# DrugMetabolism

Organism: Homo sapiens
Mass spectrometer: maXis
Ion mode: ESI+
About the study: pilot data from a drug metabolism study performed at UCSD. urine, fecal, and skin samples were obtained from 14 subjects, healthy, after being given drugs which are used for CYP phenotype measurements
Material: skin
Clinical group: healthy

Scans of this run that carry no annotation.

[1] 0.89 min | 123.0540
95.0809, 5 | 123.0529, 100

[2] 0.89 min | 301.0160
121.0577, 3 | 144.0616, 3 | 186.0869, 15 | 197.0102, 3 | 204.0306, 4 | 221.0578, 100 | 222.0622, 8 | 223.0542, 15 | 224.0639, 3 | 241.0603, 3 | 241.1306, 4 | 284.0771, 3 | 299.1186, 3 | 301.0180, 16

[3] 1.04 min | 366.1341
84.0768, 17 | 157.0784, 20 | 168.9529, 11 | 178.9967, 12 | 191.0000, 15 | 203.0088, 12 | 233.0782, 98 | 241.9475, 12 | 243.1166, 11 | 261.1039, 15 | 268.9793, 12 | 286.1393, 11 | 321.8625, 13 | 366.1358, 100

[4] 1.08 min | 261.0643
157.0836, 100 | 164.9147, 48 | 165.0542, 48 | 167.0179, 37 | 231.9787, 33 | 233.8822, 33 | 234.0700, 42 | 236.1484, 50 | 244.1596, 47 | 246.0041, 43

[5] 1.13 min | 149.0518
105.0295, 100 | 106.0306, 9 | 122.0099, 15 | 126.0406, 33 | 133.0845, 9 | 138.0516, 16

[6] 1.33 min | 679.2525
149.0559, 5 | 337.0599, 5 | 337.1071, 45 | 364.3803, 6 | 365.1406, 100 | 366.1447, 21 | 367.1332, 7 | 385.9965, 7 | 387.0049, 7 | 476.7911, 6 | 499.8739, 5 | 541.9752, 5 | 567.6815, 6 | 578.8909, 5

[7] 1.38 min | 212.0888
105.0288, 14 | 125.0567, 12 | 142.9897, 9 | 149.0175, 8 | 149.0560, 100 | 150.0601, 28 | 152.0438, 7 | 165.0555, 9 | 166.0559, 8 | 167.0693, 45 | 182.9886, 7 | 195.0553, 7 | 195.9625, 8 | 206.0428, 7

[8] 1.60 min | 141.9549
81.0633, 9 | 85.0622, 44 | 90.9428, 8 | 97.0956, 22 | 98.0987, 10 | 107.0814, 49 | 113.9333, 7 | 113.9609, 8 | 118.0423, 26 | 121.0471, 10 | 125.0920, 100 | 127.0495, 17 | 131.0650, 14

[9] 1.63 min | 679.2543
316.0792, 6 | 337.1046, 46 | 339.1172, 5 | 365.1362, 100 | 366.1368, 14 | 367.1339, 5 | 412.9987, 6 | 427.9447, 6 | 436.9944, 5 | 445.0326, 7 | 466.0335, 6 | 471.1058, 6 | 509.1011, 5 | 563.0362, 5

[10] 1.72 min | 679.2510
233.0852, 4 | 337.0286, 5 | 337.1037, 37 | 338.1113, 17 | 365.1368, 100 | 366.1360, 16 | 464.5004, 4 | 469.0438, 4 | 509.4237, 4 | 517.1240, 4 | 524.4563, 4 | 527.9862, 5 | 565.0641, 3 | 574.7449, 4

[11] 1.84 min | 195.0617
113.0549, 10 | 121.0875, 5 | 133.0819, 6 | 135.0410, 27 | 156.0223, 10 | 172.9769, 6 | 174.0500, 6 | 176.0312, 5 | 190.9510, 9 | 195.0582, 100

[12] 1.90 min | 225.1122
105.0276, 60 | 127.0744, 76 | 145.9223, 42 | 192.0346, 38 | 194.0957, 51 | 203.0513, 53 | 207.1443, 64 | 208.1039, 51 | 209.1554, 100

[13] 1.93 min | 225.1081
105.0298, 5 | 125.0873, 5 | 127.0696, 4 | 131.0794, 4 | 189.1143, 5 | 192.0626, 3 | 198.1343, 7 | 201.9762, 4 | 202.9352, 7 | 203.0046, 6 | 204.0482, 7 | 207.0992, 5 | 207.1334, 4 | 225.1091, 100

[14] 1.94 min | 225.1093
117.0840, 5 | 137.0515, 6 | 151.1131, 7 | 161.0060, 4 | 197.1615, 9 | 198.0169, 5 | 202.9749, 8 | 206.1634, 7 | 207.0341, 8 | 207.1009, 11 | 209.0826, 11 | 213.9580, 5 | 225.1098, 100

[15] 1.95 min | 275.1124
121.0467, 7 | 136.9234, 7 | 138.0503, 19 | 140.0982, 9 | 143.1099, 8 | 157.0931, 8 | 172.9310, 6 | 197.0752, 8 | 216.1250, 15 | 228.1753, 9 | 235.0972, 5 | 259.1087, 8 | 275.1084, 100

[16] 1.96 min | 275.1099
101.1019, 9 | 137.1245, 9 | 138.0503, 18 | 138.0921, 12 | 181.0894, 9 | 203.0838, 11 | 209.9437, 8 | 216.1158, 9 | 220.0629, 10 | 239.0921, 9 | 252.0657, 9 | 256.0504, 9 | 259.1228, 12 | 275.1096, 100

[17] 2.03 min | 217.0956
101.0544, 8 | 105.0291, 22 | 132.0762, 8 | 143.0690, 8 | 144.0798, 100 | 145.0684, 8 | 152.1418, 9 | 157.0423, 6 | 170.9446, 7 | 183.1102, 9 | 191.0260, 7 | 204.0556, 17 | 215.0215, 7 | 215.0919, 8

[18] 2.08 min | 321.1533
113.0755, 3 | 139.0361, 3 | 172.9745, 3 | 195.0444, 3 | 198.1102, 3 | 244.0650, 5 | 245.0869, 3 | 264.0721, 3 | 303.1409, 56 | 304.1443, 7 | 318.8558, 3 | 319.1310, 4 | 319.1644, 3 | 321.1509, 100

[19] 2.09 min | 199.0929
113.0168, 14 | 137.0897, 13 | 143.0332, 9 | 156.0762, 5 | 158.9477, 8 | 176.9716, 8 | 181.0786, 20 | 183.0962, 15 | 185.0300, 6 | 199.0939, 100

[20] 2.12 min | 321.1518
137.0577, 3 | 149.0119, 3 | 184.1104, 5 | 202.0393, 3 | 240.1039, 4 | 245.0829, 3 | 246.9885, 3 | 286.0819, 4 | 298.0345, 3 | 303.1416, 71 | 305.1404, 4 | 309.1024, 4 | 319.1927, 4 | 321.1516, 100

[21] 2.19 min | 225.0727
112.0440, 8 | 121.0126, 9 | 151.1132, 10 | 155.0694, 13 | 161.0983, 24 | 163.0182, 8 | 165.1320, 8 | 179.0705, 12 | 192.0455, 10 | 202.9708, 8 | 207.1022, 11 | 209.1446, 8 | 211.0534, 10 | 225.0697, 100

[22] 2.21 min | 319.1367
150.0540, 3 | 155.0297, 3 | 158.0455, 3 | 163.0373, 3 | 195.0651, 4 | 231.0534, 4 | 271.1278, 4 | 276.1240, 4 | 289.0841, 3 | 300.1835, 3 | 303.1568, 3 | 313.1103, 3 | 317.1230, 14 | 319.1381, 100

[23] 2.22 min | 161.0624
114.0870, 7 | 114.1077, 5 | 117.0516, 5 | 125.0518, 7 | 126.9927, 7 | 127.0266, 7 | 132.0732, 5 | 138.0466, 16 | 139.0385, 7 | 140.0605, 5 | 141.9571, 6 | 161.0629, 100

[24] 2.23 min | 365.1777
181.0695, 2 | 184.0576, 3 | 193.0738, 2 | 243.0965, 6 | 249.1127, 3 | 251.0173, 2 | 256.0779, 2 | 311.0365, 2 | 346.1735, 2 | 347.1687, 25 | 348.1601, 3 | 349.1258, 3 | 363.1674, 6 | 365.1777, 100

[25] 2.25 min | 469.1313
167.0672, 10 | 185.0784, 10 | 241.1432, 15 | 257.1169, 13 | 311.1675, 12 | 337.1035, 10 | 345.0626, 10 | 383.1043, 10 | 425.1310, 10 | 431.0621, 13 | 436.0505, 10 | 438.9884, 10 | 453.0732, 9 | 469.1288, 100

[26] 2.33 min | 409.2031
153.0898, 3 | 179.0780, 3 | 209.0802, 5 | 234.0996, 3 | 243.0273, 3 | 261.0374, 3 | 264.0610, 4 | 284.1718, 3 | 332.0489, 3 | 368.2367, 3 | 391.1938, 13 | 392.1799, 4 | 407.1928, 8 | 409.1991, 100

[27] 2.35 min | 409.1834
161.1277, 14 | 163.0711, 14 | 173.0467, 14 | 183.0312, 14 | 187.0708, 26 | 205.1685, 14 | 239.0861, 14 | 253.0858, 14 | 255.1711, 16 | 362.1434, 17 | 383.1406, 15 | 391.1917, 100 | 407.1616, 27 | 407.1958, 39

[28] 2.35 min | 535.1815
149.0943, 11 | 167.0669, 23 | 168.0749, 14 | 235.1055, 12 | 251.1289, 13 | 263.0930, 11 | 326.3871, 11 | 337.1061, 43 | 338.1095, 14 | 365.1377, 16 | 383.1520, 15 | 520.1562, 16 | 533.1717, 17 | 535.1796, 100

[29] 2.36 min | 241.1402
97.0604, 7 | 113.0552, 5 | 125.0230, 6 | 126.0259, 5 | 126.0514, 100 | 127.0573, 5 | 128.0272, 5 | 134.0475, 7 | 152.0882, 6 | 179.1140, 10 | 194.0753, 12 | 207.0993, 6 | 223.1068, 11 | 225.1168, 11

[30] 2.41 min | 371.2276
89.0547, 37 | 133.0813, 100 | 141.0498, 12 | 165.0884, 16 | 177.1099, 24 | 178.1154, 24 | 187.0954, 39 | 221.1348, 12 | 269.1175, 15 | 327.2023, 15 | 369.1414, 13 | 369.1902, 49 | 369.2649, 15 | 371.2324, 92

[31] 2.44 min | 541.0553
156.0096, 18 | 181.0497, 6 | 268.1223, 4 | 268.1581, 4 | 269.1410, 5 | 271.0301, 100 | 271.1188, 4 | 272.0351, 14 | 273.0262, 6 | 279.1183, 4 | 281.1399, 4 | 283.1516, 27 | 343.0995, 4 | 479.2448, 6

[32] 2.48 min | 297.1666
79.0524, 8 | 132.9450, 4 | 157.0977, 4 | 160.0691, 5 | 193.0894, 6 | 199.0712, 5 | 223.0956, 10 | 236.1414, 6 | 249.0711, 5 | 279.1780, 5 | 281.2032, 5 | 284.0108, 5 | 295.1508, 8 | 297.1668, 100

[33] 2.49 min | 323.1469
143.0912, 7 | 167.0987, 8 | 225.1115, 9 | 227.0822, 8 | 234.9884, 10 | 239.8051, 8 | 240.1006, 9 | 255.0674, 9 | 259.1270, 8 | 275.0836, 9 | 307.1494, 10 | 321.1058, 8 | 321.1309, 11 | 323.1480, 100

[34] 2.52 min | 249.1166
156.0203, 18 | 159.0787, 53 | 170.0680, 27 | 171.0818, 19 | 174.0674, 36 | 187.0752, 100 | 189.0874, 29 | 198.0591, 19 | 204.0756, 55 | 207.0741, 21 | 216.0782, 21 | 219.1001, 28 | 221.1242, 25 | 231.1007, 29

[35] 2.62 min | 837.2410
156.0087, 12 | 158.0080, 2 | 249.1098, 12 | 267.1217, 6 | 268.1242, 2 | 285.0197, 100 | 286.0213, 12 | 287.0168, 37 | 288.0201, 4

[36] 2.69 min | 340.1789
105.0277, 4 | 143.0973, 3 | 163.0729, 5 | 226.1542, 2 | 231.0799, 2 | 240.0855, 4 | 279.1178, 4 | 287.1595, 2 | 321.1652, 3 | 323.1838, 3 | 338.1099, 15 | 338.1652, 4 | 338.2036, 2 | 340.1788, 100

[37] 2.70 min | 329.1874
89.0538, 36 | 137.0579, 25 | 144.0744, 100 | 149.0547, 56 | 153.0883, 22 | 158.0912, 28 | 166.0885, 57 | 177.1084, 28 | 179.1047, 24 | 188.1059, 40 | 295.1366, 25 | 301.1330, 43 | 327.1599, 28 | 329.1826, 32

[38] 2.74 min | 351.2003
89.0562, 44 | 133.0814, 59 | 144.0731, 100 | 166.0878, 25 | 173.0758, 22 | 177.1106, 31 | 181.0496, 19 | 183.0652, 23 | 188.1020, 86 | 228.0656, 21 | 286.0793, 22 | 310.0892, 65 | 319.0927, 32 | 349.1659, 29

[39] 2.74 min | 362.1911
124.0776, 2 | 133.0804, 3 | 144.0741, 2 | 154.1171, 3 | 163.0732, 2 | 185.0421, 2 | 189.0908, 2 | 205.0841, 2 | 207.0540, 2 | 315.1398, 2 | 329.6926, 2 | 359.6820, 5 | 360.2060, 2 | 362.1916, 100

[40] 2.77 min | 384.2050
89.0549, 1 | 105.0307, 1 | 177.1096, 3 | 183.1041, 1 | 188.1002, 2 | 229.0638, 1 | 267.1225, 1 | 280.1470, 1 | 285.1684, 1 | 291.1838, 1 | 381.6977, 3 | 382.1995, 3 | 382.2294, 2 | 384.2038, 100

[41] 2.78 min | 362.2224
89.0562, 100 | 98.9726, 35 | 102.0596, 58 | 107.0459, 61 | 124.0750, 72 | 133.0825, 96 | 163.0706, 61 | 165.0873, 35 | 175.0410, 50 | 177.1084, 77 | 180.0787, 36 | 187.1088, 36 | 279.0750, 33 | 360.1727, 54

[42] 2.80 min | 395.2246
89.0542, 73 | 90.0586, 10 | 97.0596, 11 | 133.0547, 9 | 133.0820, 80 | 144.0740, 46 | 166.0909, 70 | 177.1117, 38 | 188.1065, 31 | 211.0912, 100 | 221.1347, 12 | 232.1256, 13 | 249.1045, 10 | 393.1888, 39

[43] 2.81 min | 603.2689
227.0587, 5 | 245.0691, 10 | 263.0789, 13 | 415.1642, 100 | 416.1675, 23 | 417.1696, 4 | 433.1740, 5

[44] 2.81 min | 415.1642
89.0533, 17 | 133.0826, 31 | 144.0755, 18 | 166.0843, 5 | 177.1099, 26 | 188.0993, 14 | 210.1172, 7 | 221.1332, 10 | 227.0590, 20 | 245.0694, 35 | 263.0793, 78 | 282.0959, 6 | 413.2077, 24 | 415.1635, 100

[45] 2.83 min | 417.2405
89.0547, 100 | 133.0829, 82 | 144.0740, 85 | 155.0979, 9 | 166.0879, 93 | 175.0940, 7 | 177.1103, 45 | 188.1012, 65 | 210.1152, 30 | 221.1367, 17 | 232.1287, 12 | 263.0794, 21 | 415.1017, 12 | 415.1665, 57

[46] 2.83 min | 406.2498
80.0493, 37 | 89.0545, 91 | 102.0629, 56 | 124.0773, 47 | 133.0815, 100 | 146.0916, 15 | 155.0982, 34 | 177.1103, 81 | 192.0805, 12 | 199.1247, 14 | 221.1385, 28 | 243.1479, 17 | 257.0458, 21 | 404.2066, 17

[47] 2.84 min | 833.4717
123.0739, 4 | 149.0932, 4 | 171.1053, 3 | 181.0467, 8 | 478.5342, 4 | 576.6751, 3 | 585.8485, 3 | 669.2657, 3 | 693.7611, 4 | 774.1958, 5 | 775.6113, 3 | 830.5328, 4 | 831.2399, 6 | 833.4728, 100

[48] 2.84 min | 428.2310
87.0385, 6 | 89.0539, 23 | 102.0646, 7 | 124.0769, 13 | 133.0829, 44 | 134.0859, 6 | 155.0995, 5 | 168.1038, 4 | 177.1088, 17 | 199.1229, 6 | 221.1401, 9 | 425.2177, 7 | 426.2170, 6 | 428.2301, 100

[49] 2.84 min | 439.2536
89.0549, 100 | 133.0825, 52 | 144.0734, 46 | 166.0871, 80 | 175.0918, 9 | 177.1090, 45 | 188.1019, 52 | 210.1160, 35 | 221.1398, 13 | 232.1301, 19 | 254.1419, 11 | 437.1830, 7 | 437.2172, 12 | 437.2480, 19

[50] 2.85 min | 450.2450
87.0383, 1 | 89.0539, 2 | 133.0810, 2 | 144.0746, 2 | 177.1107, 2 | 188.1011, 2 | 210.1153, 1 | 355.1641, 1 | 439.2497, 3 | 439.7553, 1 | 447.2346, 4 | 447.7351, 5 | 448.2395, 2 | 450.2440, 100

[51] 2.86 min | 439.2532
80.0495, 12 | 89.0549, 100 | 133.0835, 49 | 144.0726, 57 | 166.0899, 77 | 177.1109, 42 | 210.1121, 21 | 222.1451, 14 | 265.1415, 24 | 267.0930, 16 | 298.1072, 12 | 317.1190, 13 | 437.2179, 31 | 437.2502, 54

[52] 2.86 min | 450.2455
80.0491, 13 | 89.0551, 44 | 102.0648, 6 | 124.0761, 11 | 133.0827, 52 | 155.0971, 14 | 164.1027, 4 | 168.1030, 4 | 177.1117, 36 | 199.1255, 6 | 243.1449, 4 | 265.1662, 4 | 447.7433, 7 | 450.2444, 100

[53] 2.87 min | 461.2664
89.0546, 66 | 124.0761, 10 | 133.0824, 100 | 144.0741, 47 | 166.0865, 55 | 177.1098, 26 | 188.1028, 63 | 199.1230, 11 | 210.1147, 28 | 221.1349, 13 | 232.1268, 22 | 254.1414, 12 | 283.1771, 10 | 461.2643, 15

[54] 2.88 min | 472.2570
89.0535, 2 | 133.0824, 3 | 144.0746, 2 | 166.0866, 1 | 177.1109, 2 | 210.1146, 3 | 279.1408, 3 | 297.1453, 2 | 461.2618, 2 | 469.2442, 11 | 469.2786, 3 | 469.7513, 4 | 470.2597, 3 | 472.2574, 100

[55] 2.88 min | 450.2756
80.0484, 14 | 89.0539, 71 | 102.0632, 35 | 124.0765, 28 | 133.0826, 100 | 146.0907, 11 | 155.0968, 41 | 177.1108, 72 | 190.1220, 9 | 199.1219, 33 | 221.1362, 14 | 243.1495, 10 | 428.2602, 12 | 447.2349, 13

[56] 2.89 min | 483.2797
89.0552, 100 | 133.0833, 80 | 134.0855, 17 | 144.0745, 66 | 155.0964, 15 | 166.0861, 51 | 177.1108, 54 | 188.1014, 65 | 199.1215, 14 | 210.1145, 68 | 221.1386, 37 | 232.1299, 32 | 254.1409, 12 | 481.2679, 14

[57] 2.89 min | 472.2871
80.0484, 19 | 87.0404, 10 | 89.0551, 85 | 102.0642, 23 | 124.0772, 28 | 133.0826, 100 | 146.0910, 20 | 155.0983, 45 | 168.1043, 13 | 177.1113, 53 | 199.1234, 31 | 221.1370, 20 | 243.1507, 18 | 469.7532, 18

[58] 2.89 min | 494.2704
89.0525, 2 | 133.0835, 5 | 151.0361, 4 | 166.0880, 3 | 177.1106, 2 | 185.0781, 2 | 188.1023, 2 | 313.0919, 2 | 483.2822, 3 | 483.7906, 2 | 491.2603, 11 | 491.7668, 6 | 492.2646, 2 | 494.2707, 100

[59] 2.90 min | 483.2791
89.0546, 100 | 133.0824, 96 | 144.0736, 68 | 155.0953, 14 | 166.0873, 84 | 177.1093, 30 | 188.1013, 69 | 210.1167, 43 | 221.1348, 25 | 232.1286, 31 | 254.1418, 19 | 276.1516, 12 | 481.2003, 13 | 481.2444, 23

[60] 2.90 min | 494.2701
89.0539, 5 | 133.0819, 6 | 144.0744, 2 | 151.0358, 5 | 155.0982, 3 | 177.1116, 8 | 190.1180, 2 | 210.1165, 4 | 221.1362, 2 | 483.7813, 3 | 484.2780, 2 | 491.2644, 8 | 491.7631, 7 | 494.2692, 100

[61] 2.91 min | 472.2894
80.0499, 27 | 89.0540, 81 | 102.0638, 29 | 124.0772, 22 | 133.0831, 100 | 134.0866, 24 | 155.0963, 23 | 177.1102, 65 | 199.1285, 21 | 221.1351, 20 | 233.0762, 17 | 265.1663, 27 | 469.2614, 30 | 470.2715, 14

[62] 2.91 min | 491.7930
89.0547, 87 | 102.0622, 28 | 124.0774, 22 | 133.0829, 100 | 144.0733, 14 | 146.0914, 15 | 155.0980, 29 | 164.1006, 17 | 166.0832, 13 | 177.1093, 67 | 188.1021, 21 | 199.1240, 18 | 221.1378, 13 | 483.2787, 17

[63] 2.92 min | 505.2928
89.0548, 82 | 117.0884, 10 | 133.0826, 100 | 144.0744, 66 | 166.0882, 72 | 175.0941, 11 | 177.1109, 60 | 188.1026, 65 | 199.1247, 14 | 210.1140, 45 | 221.1385, 25 | 232.1279, 29 | 254.1401, 27 | 265.1652, 13

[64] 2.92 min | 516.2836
89.0552, 2 | 133.0835, 2 | 166.0887, 4 | 175.1442, 1 | 188.1015, 4 | 193.1558, 4 | 211.1688, 5 | 307.1470, 2 | 505.2992, 3 | 505.7890, 2 | 513.2726, 9 | 513.7770, 7 | 514.2757, 4 | 516.2828, 100

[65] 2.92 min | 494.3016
80.0473, 9 | 89.0543, 55 | 102.0631, 17 | 111.0683, 9 | 124.0781, 20 | 133.0826, 100 | 146.0909, 15 | 177.1098, 78 | 199.1224, 9 | 221.1387, 12 | 283.1544, 16 | 303.0320, 11 | 459.1357, 11 | 491.2618, 10

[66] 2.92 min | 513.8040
89.0549, 36 | 133.0815, 71 | 144.0764, 30 | 188.1029, 41 | 193.1568, 43 | 210.1093, 31 | 211.1686, 100 | 233.0759, 94 | 234.0807, 26 | 243.1522, 36 | 300.9919, 29 | 505.2860, 50 | 505.7912, 28 | 512.2458, 34

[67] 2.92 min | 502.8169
89.0544, 70 | 133.0816, 57 | 144.0746, 51 | 166.0892, 39 | 177.1111, 47 | 188.1026, 47 | 232.1275, 31 | 233.0765, 22 | 267.0519, 22 | 285.0626, 41 | 291.1219, 42 | 295.0507, 89 | 313.0600, 100 | 459.1266, 20

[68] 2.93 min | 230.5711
105.0296, 100 | 106.0323, 8 | 145.0153, 5 | 149.0557, 24 | 150.0618, 9 | 160.9904, 8 | 163.0268, 18 | 179.0011, 26 | 180.0006, 4 | 181.0349, 12 | 197.0109, 35 | 207.0522, 13 | 215.0213, 41 | 225.0635, 23

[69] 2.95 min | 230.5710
105.0293, 100 | 106.0316, 6 | 145.0137, 9 | 149.0560, 37 | 150.0586, 6 | 160.9881, 14 | 163.0269, 24 | 179.0014, 17 | 181.0375, 11 | 197.0109, 34 | 198.0121, 6 | 207.0545, 19 | 215.0215, 57 | 225.0659, 13

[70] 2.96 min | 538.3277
80.0487, 15 | 89.0547, 85 | 102.0635, 24 | 133.0828, 100 | 146.0930, 14 | 155.0975, 31 | 168.1043, 14 | 177.1102, 58 | 199.1269, 20 | 221.1372, 35 | 230.0699, 18 | 243.1487, 16 | 325.1221, 14 | 536.2903, 17

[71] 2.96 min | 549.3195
89.0545, 6 | 133.0828, 16 | 144.0751, 8 | 166.0879, 7 | 177.1110, 6 | 188.1028, 4 | 210.1142, 9 | 232.1266, 3 | 233.0774, 17 | 254.1404, 3 | 337.1052, 100 | 338.1097, 21 | 339.1116, 4 | 549.3152, 2

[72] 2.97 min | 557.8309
89.0545, 100 | 133.0819, 99 | 144.0759, 24 | 155.0949, 56 | 177.1096, 65 | 221.1385, 39 | 254.1397, 27 | 347.1464, 22 | 349.1705, 26 | 349.1915, 25 | 351.1812, 20 | 365.0226, 41 | 549.3119, 25 | 557.8299, 48

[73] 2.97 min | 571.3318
89.0550, 58 | 133.0823, 100 | 144.0748, 33 | 166.0875, 47 | 177.1116, 49 | 188.1010, 63 | 199.1228, 13 | 210.1149, 36 | 221.1360, 28 | 232.1281, 23 | 254.1415, 28 | 365.1373, 24 | 568.2947, 17 | 571.3295, 23

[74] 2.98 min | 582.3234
89.0560, 1 | 133.0840, 3 | 144.0755, 2 | 166.0869, 2 | 177.1102, 3 | 232.1262, 2 | 421.1479, 1 | 571.3348, 4 | 571.8329, 3 | 572.3380, 1 | 579.3113, 5 | 579.8354, 5 | 580.3484, 4 | 582.3227, 100

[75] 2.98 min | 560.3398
80.0489, 15 | 89.0549, 87 | 124.0797, 27 | 133.0827, 100 | 134.0860, 13 | 146.0914, 15 | 155.0967, 40 | 177.1104, 65 | 199.1263, 20 | 221.1345, 36 | 243.1515, 13 | 265.1639, 12 | 337.1027, 28 | 351.1762, 29

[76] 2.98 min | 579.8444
133.0829, 67 | 144.0751, 41 | 166.0867, 43 | 177.1088, 54 | 210.1126, 59 | 232.1281, 39 | 263.1205, 26 | 267.1582, 32 | 366.1295, 26 | 367.2090, 32 | 421.1552, 45 | 571.3361, 84 | 571.8281, 49 | 579.8422, 100

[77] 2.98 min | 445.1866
123.0390, 5 | 151.0344, 4 | 165.0491, 5 | 177.0577, 2 | 233.0780, 100 | 234.0804, 13 | 237.1052, 2 | 247.1330, 4 | 275.1289, 6 | 293.1386, 19 | 294.1403, 2 | 303.0847, 10 | 305.1425, 2 | 409.1683, 3

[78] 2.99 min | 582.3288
89.0544, 24 | 124.0770, 9 | 133.0828, 40 | 146.0910, 7 | 155.0971, 8 | 168.1036, 5 | 177.1104, 43 | 199.1219, 8 | 221.1380, 14 | 243.1509, 5 | 579.3080, 9 | 579.8245, 6 | 580.3478, 5 | 582.3237, 100

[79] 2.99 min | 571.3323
89.0553, 71 | 124.0803, 25 | 133.0819, 100 | 166.0872, 66 | 177.1118, 52 | 178.1147, 26 | 188.1011, 52 | 210.1171, 36 | 221.1384, 18 | 232.1308, 32 | 254.1468, 22 | 365.1426, 54 | 568.3183, 17 | 569.3223, 26

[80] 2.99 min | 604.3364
133.0827, 4 | 144.0732, 2 | 188.1028, 2 | 210.1140, 3 | 232.1293, 2 | 337.1057, 2 | 593.3458, 2 | 593.8374, 2 | 601.3271, 5 | 601.8259, 6 | 601.8605, 5 | 602.3502, 5 | 602.8354, 2 | 604.3362, 100

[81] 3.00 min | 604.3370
89.0550, 15 | 133.0832, 20 | 155.0964, 4 | 177.1091, 9 | 199.1234, 6 | 221.1354, 6 | 232.1327, 3 | 337.1014, 3 | 593.3413, 4 | 601.3239, 5 | 601.8557, 5 | 602.3257, 4 | 602.3600, 6 | 604.3345, 100

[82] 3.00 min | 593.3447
89.0544, 74 | 133.0814, 66 | 144.0737, 65 | 166.0890, 100 | 177.1089, 88 | 188.1019, 67 | 210.1158, 44 | 232.1289, 72 | 254.1442, 45 | 283.1731, 50 | 337.0987, 45 | 349.1844, 39 | 379.1903, 45 | 590.3134, 46

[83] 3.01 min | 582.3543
89.0550, 61 | 133.0827, 100 | 155.0995, 35 | 168.1031, 20 | 177.1108, 92 | 199.1208, 18 | 221.1410, 19 | 243.1503, 50 | 265.1616, 21 | 267.1530, 18 | 337.1042, 34 | 579.3127, 18 | 579.8384, 18 | 580.3578, 27

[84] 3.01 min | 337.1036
127.0627, 1 | 199.0645, 1 | 199.1141, 1 | 219.0769, 1 | 230.0713, 2 | 252.0536, 1 | 254.1869, 1 | 277.1044, 2 | 292.1935, 1 | 311.0866, 1 | 317.0906, 1 | 321.2112, 2 | 335.1824, 38 | 337.1049, 100

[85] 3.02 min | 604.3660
89.0550, 56 | 124.0768, 39 | 133.0830, 100 | 146.0912, 22 | 177.1106, 100 | 199.1244, 57 | 221.1392, 27 | 265.1682, 21 | 277.1033, 32 | 337.1019, 23 | 351.1758, 21 | 365.1375, 28 | 601.8495, 26 | 602.3579, 28

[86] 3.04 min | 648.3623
89.0546, 8 | 133.0818, 11 | 177.1124, 11 | 243.1507, 3 | 305.1337, 3 | 337.1038, 25 | 349.1913, 2 | 443.1965, 4 | 637.3791, 3 | 637.8745, 3 | 645.3507, 6 | 645.8856, 8 | 646.3561, 5 | 648.3619, 100

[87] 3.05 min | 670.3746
89.0564, 2 | 125.0572, 2 | 144.0762, 2 | 166.0879, 2 | 210.1166, 2 | 349.1984, 2 | 351.2083, 2 | 379.2197, 3 | 659.3845, 6 | 667.3616, 8 | 667.8942, 10 | 668.3196, 2 | 668.3967, 6 | 670.3752, 100

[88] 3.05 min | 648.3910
89.0546, 31 | 124.0760, 8 | 133.0825, 42 | 155.0961, 14 | 177.1117, 36 | 178.1209, 11 | 221.1389, 19 | 309.1884, 9 | 335.1834, 9 | 337.1062, 100 | 338.1095, 9 | 351.2133, 8 | 645.3490, 12 | 645.8800, 9

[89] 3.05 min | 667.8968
89.0556, 46 | 133.0820, 100 | 144.0738, 35 | 155.0949, 31 | 177.1091, 35 | 199.1239, 29 | 221.1391, 52 | 265.1647, 33 | 309.1887, 26 | 351.2101, 42 | 352.2211, 28 | 365.1861, 31 | 370.2131, 32 | 667.9025, 74

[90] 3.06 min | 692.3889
89.0553, 5 | 144.0744, 4 | 166.0882, 6 | 265.1657, 4 | 276.1668, 3 | 277.1323, 3 | 351.2075, 7 | 366.2009, 4 | 381.1588, 4 | 681.8946, 6 | 689.3801, 8 | 689.9124, 10 | 690.4089, 8 | 692.3874, 100

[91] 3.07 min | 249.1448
94.0683, 5 | 99.0386, 3 | 129.0168, 4 | 129.0510, 4 | 133.0251, 3 | 149.0746, 3 | 150.0795, 4 | 177.0450, 4 | 221.1808, 4 | 224.0369, 6 | 226.9339, 4 | 228.0810, 5 | 231.1323, 5 | 249.1441, 100
